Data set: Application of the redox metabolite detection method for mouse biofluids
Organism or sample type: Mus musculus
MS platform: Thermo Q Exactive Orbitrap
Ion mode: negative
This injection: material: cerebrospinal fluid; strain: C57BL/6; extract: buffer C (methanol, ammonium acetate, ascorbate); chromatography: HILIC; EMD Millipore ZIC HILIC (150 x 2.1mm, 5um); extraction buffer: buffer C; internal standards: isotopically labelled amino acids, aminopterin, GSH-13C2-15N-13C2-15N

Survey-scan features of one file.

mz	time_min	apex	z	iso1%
114.020	9.94	3.3e4	-	-
346.047	9.94	3.2e4	-	-
212.002	9.94	2.8e4	-	-
165.997	9.94	2.8e4	-	-
380.065	9.94	2.7e4	-	-
123.009	9.94	2.4e4	-	-
388.033	9.94	2.1e4	-	-
171.006	9.96	2.0e5	-	-
88.040	9.96	5.1e4	-	-
224.083	9.96	4.7e4	-	-
125.900	9.96	4.4e4	-	-
155.108	9.96	4.3e4	-	-
298.972	9.96	2.9e4	-	-
319.048	9.96	2.3e4	-	-
269.212	9.96	2.1e4	-	-
641.021	9.98	2.0e4	-	-
390.982	9.99	8.8e4	1	19
129.014	9.99	8.0e4	-	-
246.977	9.99	4.9e4	-	-
851.063	9.99	4.3e4	-	-
159.066	9.99	3.8e4	-	-
166.040	9.99	3.6e4	-	-
305.212	9.99	2.4e4	-	-
309.174	9.99	2.3e4	-	-
425.016	9.99	2.2e4	-	-
580.958	10.01	2.4e4	-	-
147.023	10.02	1.2e5	-	-
205.160	10.02	8.3e4	-	-
344.995	10.02	4.1e4	-	-
251.004	10.02	3.2e4	-	-
169.124	10.02	3.1e4	-	-
426.070	10.02	2.8e4	-	-
92.025	10.02	2.5e4	-	-
504.035	10.02	2.5e4	-	-
235.026	10.02	2.4e4	-	-
581.000	10.02	2.4e4	-	-
555.031	10.02	2.0e4	-	-
335.043	10.06	2.4e5	-	-
191.011	10.06	2.4e5	-	-
239.115	10.06	1.4e5	1	10
334.047	10.06	8.3e4	-	-
349.042	10.06	7.2e4	-	-
184.977	10.06	6.8e4	-	-
408.059	10.06	6.8e4	-	-
379.050	10.06	6.4e4	-	-
133.087	10.06	6.4e4	-	-
323.062	10.06	6.4e4	-	-
253.002	10.06	6.2e4	-	-
332.063	10.06	5.8e4	-	-
293.013	10.06	5.7e4	-	-
353.054	10.06	5.6e4	-	-
172.025	10.06	5.6e4	-	-
339.057	10.06	5.2e4	-	-
231.000	10.06	5.1e4	-	-
409.014	10.06	5.0e4	-	-
351.038	10.06	4.2e4	-	-
306.985	10.06	4.1e4	-	-
128.980	10.06	3.9e4	-	-
150.002	10.06	3.8e4	-	-
241.145	10.06	3.5e4	-	-
254.221	10.06	3.4e4	-	-
407.063	10.06	3.3e4	-	-
168.999	10.06	3.1e4	-	-
277.144	10.06	3.1e4	-	-
619.083	10.06	2.8e4	-	-
245.971	10.06	2.7e4	-	-
391.067	10.06	2.6e4	-	-
333.027	10.06	2.5e4	-	-
470.030	10.06	2.5e4	-	-
615.056	10.06	2.2e4	-	-
453.015	10.06	2.2e4	-	-
113.061	10.06	2.2e4	-	-
639.056	10.06	2.0e4	-	-
304.989	10.08	1.2e5	-	-
365.054	10.08	9.8e4	-	-
365.011	10.08	6.8e4	-	-
418.044	10.08	3.8e4	-	-
147.024	10.10	1.7e5	-	-
208.046	10.10	1.6e5	-	-
299.038	10.10	1.6e5	1	15
487.021	10.10	1.2e5	1	26
146.018	10.10	1.2e5	-	-
306.968	10.10	1.1e5	-	-
385.052	10.10	1.1e5	-	-
503.982	10.10	1.0e5	-	-
436.054	10.10	7.7e4	-	-
461.024	10.10	7.6e4	1	27
164.981	10.10	6.0e4	-	-
233.007	10.10	5.6e4	-	-
250.986	10.10	5.5e4	-	-
187.098	10.10	5.1e4	-	-
583.060	10.10	4.8e4	-	-
346.047	10.10	4.1e4	-	-
382.954	10.10	4.1e4	-	-
366.978	10.10	4.1e4	-	-
190.949	10.10	4.0e4	-	-
245.007	10.10	3.8e4	-	-
381.014	10.10	3.5e4	-	-
146.976	10.10	3.5e4	-	-
299.026	10.10	3.3e4	-	-
127.040	10.10	2.9e4	-	-
427.999	10.10	2.9e4	-	-
345.013	10.10	2.6e4	-	-
322.933	10.10	2.6e4	-	-
593.059	10.10	2.5e4	-	-
600.074	10.10	2.4e4	-	-
146.982	10.10	2.3e4	-	-
505.031	10.12	9.8e4	1	20
635.041	10.12	2.9e4	-	-
274.104	10.13	1.8e5	-	-
129.024	10.13	1.4e5	-	-
599.020	10.13	1.2e5	-	-
263.017	10.13	1.0e5	-	-
617.033	10.13	9.8e4	1	27
655.061	10.13	8.7e4	-	-
210.029	10.13	6.7e4	-	-
283.007	10.13	6.0e4	-	-
601.070	10.13	5.0e4	-	-
406.993	10.13	4.1e4	-	-
377.004	10.13	3.7e4	-	-
504.978	10.13	3.3e4	-	-
325.018	10.13	3.0e4	-	-
638.053	10.13	2.8e4	-	-
252.021	10.13	2.8e4	-	-
517.211	10.13	2.6e4	-	-
457.023	10.13	2.5e4	-	-
413.015	10.13	2.1e4	-	-
359.003	10.13	2.1e4	-	-
127.004	10.17	2.2e5	-	-
164.057	10.17	2.2e5	-	-
380.051	10.17	1.8e5	-	-
362.042	10.17	1.6e5	-	-
347.043	10.17	1.5e5	1	19
305.051	10.17	1.4e5	-	-
583.025	10.17	1.4e5	-	-
138.020	10.17	1.4e5	-	-
142.999	10.17	1.3e5	-	-
409.008	10.17	1.0e5	-	-
278.999	10.17	8.7e4	-	-
442.054	10.17	8.6e4	1	23
390.049	10.17	8.4e4	-	-
471.026	10.17	7.9e4	-	-
253.002	10.17	7.7e4	-	-
317.049	10.17	7.5e4	-	-
364.041	10.17	7.5e4	-	-
125.900	10.17	6.3e4	-	-
601.036	10.17	5.8e4	-	-
174.013	10.17	5.7e4	-	-
406.044	10.17	5.6e4	-	-
216.020	10.17	5.4e4	-	-
392.064	10.17	5.1e4	-	-
141.092	10.17	4.9e4	-	-
302.052	10.17	4.8e4	-	-
409.072	10.17	4.8e4	-	-
453.016	10.17	4.7e4	-	-
157.014	10.17	3.9e4	-	-
319.048	10.17	3.7e4	-	-
147.077	10.17	3.5e4	-	-
167.038	10.17	3.1e4	-	-
673.071	10.17	3.1e4	-	-
421.073	10.19	7.9e4	-	-
520.991	10.20	2.3e5	-	-
393.037	10.20	2.0e5	1	14
217.016	10.20	2.0e5	-	-
95.980	10.20	1.6e5	-	-
129.092	10.20	1.6e5	-	-
233.155	10.20	1.4e5	-	-
637.050	10.20	1.4e5	-	-
93.035	10.20	1.3e5	-	-
343.016	10.20	1.0e5	1	26
444.016	10.20	7.5e4	-	-
426.998	10.20	6.6e4	-	-
539.001	10.20	6.3e4	-	-
282.031	10.20	6.2e4	-	-
600.023	10.20	5.0e4	-	-
146.046	10.20	4.6e4	-	-
486.024	10.20	3.9e4	-	-
426.070	10.20	3.8e4	-	-
251.004	10.20	3.6e4	-	-
99.045	10.20	3.5e4	-	-
401.031	10.20	2.9e4	-	-
266.151	10.20	2.6e4	-	-
457.175	10.20	2.6e4	-	-
227.129	10.20	2.5e4	-	-
277.056	10.20	2.3e4	-	-
503.195	10.20	2.0e4	-	-
635.013	10.20	2.0e4	-	-
307.012	10.20	2.0e4	-	-
191.027	10.24	2.3e5	-	-
191.011	10.24	2.2e5	-	-
166.044	10.24	1.9e5	-	-
147.035	10.24	1.9e5	-	-
112.012	10.24	1.9e5	-	-
204.999	10.24	1.3e5	-	-
115.040	10.24	1.2e5	-	-
619.040	10.24	1.2e5	1	18
358.993	10.24	1.1e5	1	24
301.018	10.24	9.6e4	-	-
235.170	10.24	8.9e4	-	-
135.045	10.24	5.9e4	-	-
